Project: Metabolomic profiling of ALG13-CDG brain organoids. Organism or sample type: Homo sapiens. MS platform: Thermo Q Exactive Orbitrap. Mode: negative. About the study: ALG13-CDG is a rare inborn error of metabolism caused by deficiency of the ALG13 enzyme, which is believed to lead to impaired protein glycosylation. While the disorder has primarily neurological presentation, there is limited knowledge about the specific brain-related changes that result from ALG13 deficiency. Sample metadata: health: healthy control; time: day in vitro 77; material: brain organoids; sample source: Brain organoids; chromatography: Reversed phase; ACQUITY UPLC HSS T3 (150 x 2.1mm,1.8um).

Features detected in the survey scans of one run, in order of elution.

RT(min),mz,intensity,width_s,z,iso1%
15.84,133.014,7.2e6,3,-,-
15.84,166.975,3.5e6,16,-,-
15.85,191.020,1.5e7,3,-,-
15.85,142.051,4.8e6,4,-,-
15.85,339.991,7.3e5,19,-,-
15.86,378.097,1.1e6,10,1,11
15.87,116.929,1.5e7,5,-,-
15.87,130.944,9.5e6,3,-,-
15.87,121.030,6.5e6,5,-,-
15.88,141.017,1.4e7,5,-,-
15.88,338.988,1.1e7,19,-,-
15.88,133.014,8.3e6,6,-,-
15.88,99.082,6.1e5,24,-,-
15.90,121.030,1.0e7,2,-,-
15.91,174.077,1.2e6,12,-,-
15.92,142.051,7.2e6,11,1,7
15.93,219.562,1.6e6,11,-,-
15.94,170.119,2.5e6,112,1,9
15.94,286.238,5.6e5,49,-,-
15.96,141.017,1.4e7,10,-,-
15.96,268.119,6.7e6,19,1,15
16.02,184.098,6.4e5,81,-,-
16.04,212.075,1.4e7,41,-,-
16.04,111.009,3.9e6,22,-,-
16.04,360.970,9.2e5,20,-,-
16.06,203.033,1.8e6,16,1,10
16.08,175.061,1.1e7,7,-,-
16.13,175.061,1.3e7,3,1,7
16.14,141.017,1.2e7,3,-,-
16.18,116.929,1.6e7,7,-,-
16.18,141.017,1.5e7,3,-,-
16.19,130.944,1.1e7,16,-,-
16.19,133.014,7.3e6,9,-,-
16.19,119.035,4.7e6,7,-,-
16.19,155.002,3.7e6,276,-,-
16.19,132.924,3.3e6,45,-,-
16.19,116.921,2.9e6,32,-,-
16.24,141.017,1.4e7,2,-,-
16.24,131.071,6.1e6,22,1,7
16.24,172.098,3.3e6,29,1,10
16.25,288.181,1.7e6,113,-,-
16.26,141.017,1.4e7,3,-,-
16.27,119.035,4.8e6,3,-,-
16.27,198.114,1.1e6,85,1,14
16.29,141.017,1.3e7,3,-,-
16.31,87.045,1.7e7,2,-,-
16.33,133.014,6.3e6,4,-,-
16.34,141.017,1.4e7,4,-,-
16.34,130.944,1.1e7,11,-,-
16.34,119.035,4.8e6,5,-,-
16.36,134.895,6.2e6,4,-,-
16.43,141.017,1.2e7,8,-,-
16.45,194.095,7.4e5,26,1,10
16.47,141.017,1.2e7,6,-,-
16.48,134.895,8.1e6,10,-,-
16.50,119.035,4.7e6,9,-,-
16.51,130.944,9.8e6,6,-,-
16.52,159.103,6.5e6,9,-,-
16.54,134.895,9.1e6,5,-,-
16.54,136.892,2.9e6,30,-,-
16.54,135.895,1.1e6,30,-,-
16.55,270.134,1.3e6,19,1,15
16.57,159.103,9.0e6,3,-,-
16.59,191.020,1.5e7,6,-,-
16.59,116.929,1.4e7,5,-,-
16.59,134.895,9.0e6,18,-,-
16.64,130.944,1.0e7,8,-,-
16.64,133.014,5.8e6,8,-,-
16.64,119.035,4.3e6,12,-,-
16.64,364.081,9.2e5,13,1,13
16.67,141.017,1.0e7,2,-,-
16.67,157.087,6.8e6,26,-,-
16.70,121.030,3.6e6,35,-,-
16.71,116.929,1.4e7,6,-,-
16.71,158.090,6.3e5,32,-,-
16.79,132.924,3.1e6,27,-,-
16.82,155.072,7.1e6,8,-,-
16.84,116.929,1.5e7,9,-,-
16.84,133.014,5.7e6,15,-,-
16.84,119.035,4.8e6,12,-,-
16.84,116.921,2.9e6,31,-,-
16.87,155.072,8.8e6,3,-,-
16.92,130.944,1.1e7,18,-,-
16.93,155.072,1.1e7,4,1,8
16.93,157.087,4.8e6,26,-,-
16.93,111.082,2.6e6,25,1,9
16.93,99.926,1.9e6,22,-,-
16.97,155.072,1.0e7,12,1,9
16.97,133.014,5.5e6,6,-,-
16.98,116.929,1.6e7,10,-,-
16.98,160.106,4.8e6,28,1,8
16.98,192.067,3.5e6,14,1,12
16.98,132.924,3.3e6,6,-,-
16.98,205.035,2.0e6,19,-,-
16.98,241.106,7.1e5,27,-,-
17.00,119.035,4.0e6,2,-,-
17.03,130.944,1.2e7,14,-,-
17.04,141.017,1.1e7,20,-,-
17.07,133.014,6.0e6,12,-,-
17.07,119.035,4.0e6,4,-,-
17.07,338.988,1.5e6,20,-,-
17.08,129.056,6.5e6,5,-,-
17.12,129.056,1.4e7,4,-,-
17.14,141.017,1.0e7,3,-,-
17.14,159.030,1.2e6,36,-,-
17.17,119.035,5.0e6,7,-,-
17.19,130.944,1.2e7,7,-,-
17.19,116.921,3.4e6,18,-,-
17.19,168.103,6.7e5,48,-,-
17.21,133.014,5.2e6,6,-,-
17.25,87.045,1.7e7,2,-,-
17.27,116.929,1.5e7,3,-,-
17.27,119.035,4.9e6,5,-,-
17.30,141.017,9.8e6,6,-,-
17.30,116.921,3.2e6,6,-,-
17.30,320.047,7.8e5,16,1,10
17.31,356.023,6.1e5,16,-,-
17.32,130.944,1.1e7,8,-,-
17.32,143.108,2.8e6,39,1,10
17.32,211.059,8.7e5,17,1,9
17.33,145.087,8.8e6,9,-,-
17.33,187.098,3.6e6,71,1,9
17.34,130.059,5.4e6,20,1,3
17.35,304.078,7.2e5,16,-,-
17.42,116.929,1.7e7,33,-,-
17.42,145.087,1.3e7,6,-,-
17.42,141.017,1.0e7,6,-,-
17.42,178.973,5.5e5,66,-,-
17.43,133.014,5.9e6,13,-,-
17.43,119.035,5.0e6,14,-,-
17.43,132.924,3.6e6,33,-,-
17.45,87.045,1.7e7,2,-,-
17.46,116.921,3.3e6,11,-,-
17.53,145.087,1.4e7,11,1,8
17.53,130.944,1.3e7,63,-,-
17.53,141.017,9.8e6,4,-,-
17.53,144.067,3.2e6,26,-,-
17.53,116.921,3.1e6,26,-,-
17.56,87.045,1.6e7,2,-,-
17.58,165.019,3.5e6,17,1,8
17.59,141.017,9.5e6,4,-,-
17.59,121.030,4.0e6,357,-,-
17.59,289.067,2.1e6,18,1,11
17.59,286.129,1.6e6,38,1,14
17.70,403.008,5.5e6,17,1,8
17.70,285.072,4.9e6,18,1,12
17.70,325.065,3.6e6,20,1,13
17.70,167.035,3.1e6,4,-,-
17.70,607.175,2.1e6,8,1,24
17.70,401.060,1.4e6,17,1,14
17.70,629.156,8.7e5,16,1,24
17.73,191.020,6.1e6,18,-,-
17.75,119.035,4.5e6,14,-,-
17.79,167.035,1.0e7,5,-,-
17.83,133.014,5.7e6,12,-,-
17.84,116.929,1.6e7,4,-,-
17.88,87.045,1.6e7,3,-,-
17.88,237.007,6.6e5,12,-,-
17.89,139.040,1.1e6,20,1,7
17.91,141.017,1.1e7,3,-,-
17.91,482.962,7.0e5,31,1,11
17.92,157.051,3.6e6,21,1,7
17.92,113.061,1.0e6,22,-,-
17.92,171.086,9.8e5,25,-,-
17.95,170.082,1.1e7,12,-,-
17.99,170.082,1.0e7,16,-,-
18.00,141.017,1.3e7,3,-,-
18.00,119.035,4.6e6,7,-,-
18.01,116.921,3.2e6,6,-,-
18.01,101.061,1.4e6,48,1,5
18.02,116.929,1.6e7,9,-,-
18.02,130.059,5.1e6,19,1,3
18.06,119.035,4.9e6,6,-,-
18.06,175.098,4.8e6,31,-,-
18.06,211.059,1.2e6,22,1,9
18.11,167.035,1.2e7,8,-,-
18.12,212.075,1.4e7,95,-,-
18.13,274.166,1.8e6,41,1,13
18.14,128.108,7.1e5,24,-,-
18.15,116.929,1.6e7,18,-,-
18.15,133.014,6.1e6,7,-,-
18.15,116.921,3.3e6,27,-,-
18.16,119.035,4.5e6,17,-,-
18.19,159.066,1.8e6,28,-,-
18.21,87.045,1.7e7,2,-,-
18.25,141.017,1.5e7,2,-,-
18.30,505.989,4.9e6,26,1,11
18.32,133.014,5.7e6,9,-,-
18.36,141.017,1.6e7,7,-,-
18.37,527.971,7.4e5,30,-,-
18.38,202.109,5.6e6,17,1,10
18.41,141.017,1.5e7,2,-,-
18.46,116.929,1.5e7,3,-,-
18.51,133.014,6.1e6,7,-,-
18.51,130.944,1.3e7,16,-,-
18.51,119.035,5.5e6,12,-,-
18.51,132.924,3.8e6,61,-,-
18.51,142.124,1.7e6,117,-,-
18.51,137.024,1.4e6,19,1,7
18.55,99.045,1.2e6,52,-,-
